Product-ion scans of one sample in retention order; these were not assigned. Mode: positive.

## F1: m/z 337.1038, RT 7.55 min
strong (>30%): 337.104
medium (5-30%): 132.989 184.888 269.036 230.807 199.964

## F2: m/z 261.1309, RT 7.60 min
strong (>30%): 261.131
medium (5-30%): 189.090 170.994 149.050 107.048 161.098
weak (<5%): 194.013 164.034 147.075 92.946 217.154 131.049 179.108 74.934 217.015 212.021 206.082 238.873 151.052 132.050 218.076 229.064 159.078 230.044 110.960 121.066 200.071 145.064

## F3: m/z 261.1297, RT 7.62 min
strong (>30%): 261.131
medium (5-30%): 146.070 149.055
weak (<5%): 132.047 133.062 105.024 123.110 215.889 220.172 245.071 93.963 124.963 84.080 161.107 171.999 139.075 232.991 220.869 172.036 79.053 120.933 192.875 152.983 135.053 103.053 228.897 202.048 134.095

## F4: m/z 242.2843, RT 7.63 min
strong (>30%): 242.281
medium (5-30%): 171.831 79.022 211.056 156.950 130.999
weak (<5%): 108.045

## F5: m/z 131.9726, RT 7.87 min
strong (>30%): 90.903 99.001 108.914 90.951
medium (5-30%): 97.008 118.992 90.887 80.987 120.967 86.096 84.958 108.956 72.925 90.984 90.039 127.000 126.924 118.965

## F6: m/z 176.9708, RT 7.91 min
strong (>30%): 95.010 91.053
medium (5-30%): 90.949 104.013 86.991 96.007 79.018 117.998 119.045 114.970 133.935 145.944 78.990 108.956 100.941 132.957 72.940 108.995 153.969 86.004 106.010 116.003 126.007 147.005 135.947 105.012 134.959 76.997

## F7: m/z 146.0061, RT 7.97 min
strong (>30%): 86.992 95.997 90.948 97.009 131.997 104.014 106.924 95.006 71.926 132.924 86.004 88.901 70.958 82.939 140.955 113.962 123.985 69.946 137.926 103.006
medium (5-30%): 117.013 133.963 116.906 88.964 118.920 139.953 122.019 126.970

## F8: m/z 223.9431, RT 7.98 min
strong (>30%): 134.955 152.970 118.925 90.947
medium (5-30%): 150.949 72.937 136.935 108.958 196.955 79.019 154.946 165.005 155.973 132.959 137.016 107.951 133.946 120.939 162.979 85.946 119.930 137.948 182.961 126.967 159.972 168.955 174.991 152.944

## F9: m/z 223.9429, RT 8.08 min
strong (>30%): 134.957 152.967 79.019 72.936
medium (5-30%): 196.954 138.952 168.962 178.945 108.959 90.948 150.952 155.022 132.958 155.974 118.923 70.960 114.949 137.951 121.914 89.945 175.137 125.958 137.011 88.915 120.937 151.960 154.943 172.022

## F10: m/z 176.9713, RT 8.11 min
strong (>30%): 95.009 104.015
medium (5-30%): 96.008 116.005 125.009 117.996 86.001 153.960 117.003 159.009 77.992 105.011 91.055 86.022 86.990 173.006 139.000 124.961 90.947
weak (<5%): 133.956 118.945 108.995 78.990 79.018 120.955 125.962 102.949 88.865

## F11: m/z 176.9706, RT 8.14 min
strong (>30%): 95.008 86.994 96.000
medium (5-30%): 97.006 104.012 125.012 99.001 116.005 90.946 77.995 90.875 86.003 138.951 152.920 106.007 105.911 126.969 89.936 135.947 138.970 145.992 106.998
weak (<5%): 114.009 160.001 118.944 122.923 137.939 84.942

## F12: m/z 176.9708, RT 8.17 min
strong (>30%): 104.015 95.009
medium (5-30%): 96.005 117.999 77.990 105.014 86.998 116.002 91.055 72.934 101.008 138.959 109.099 78.044 99.927 107.000 117.007 118.945 125.012 95.981 166.029 108.994
weak (<5%): 127.117 118.970 171.996 161.889 76.994 132.075

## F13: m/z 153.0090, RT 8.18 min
strong (>30%): 97.007
medium (5-30%): 123.009 104.997 88.963 110.021 108.985 140.985 71.940 108.957 141.018 98.953 123.975 79.018 116.998 120.976 88.948 143.005 90.948 70.940 136.930 128.007 88.992 106.961 135.902 113.960 132.961
weak (<5%): 137.923

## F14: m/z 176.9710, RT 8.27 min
strong (>30%): 104.015 95.008 87.000 85.999 97.008 117.005 174.984 106.010 95.998 125.009 118.952 135.942 86.048
medium (5-30%): 105.006 158.989 116.004 107.997 108.992 118.004 86.026 116.972 120.924 110.921 120.961 138.963 113.963 118.917 72.934

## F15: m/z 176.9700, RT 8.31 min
strong (>30%): 95.008 86.004 104.012
medium (5-30%): 91.053 117.004 86.997 108.959 116.965 126.011 76.997 95.086 87.998 78.995 88.993 96.006 148.024 101.002 107.999 118.000 124.969 148.951 138.997 72.932 97.002 132.957 124.933 100.944
weak (<5%): 174.979

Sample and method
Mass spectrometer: Maxis II HD Bruker q-TOF
Run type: blank
Dataset: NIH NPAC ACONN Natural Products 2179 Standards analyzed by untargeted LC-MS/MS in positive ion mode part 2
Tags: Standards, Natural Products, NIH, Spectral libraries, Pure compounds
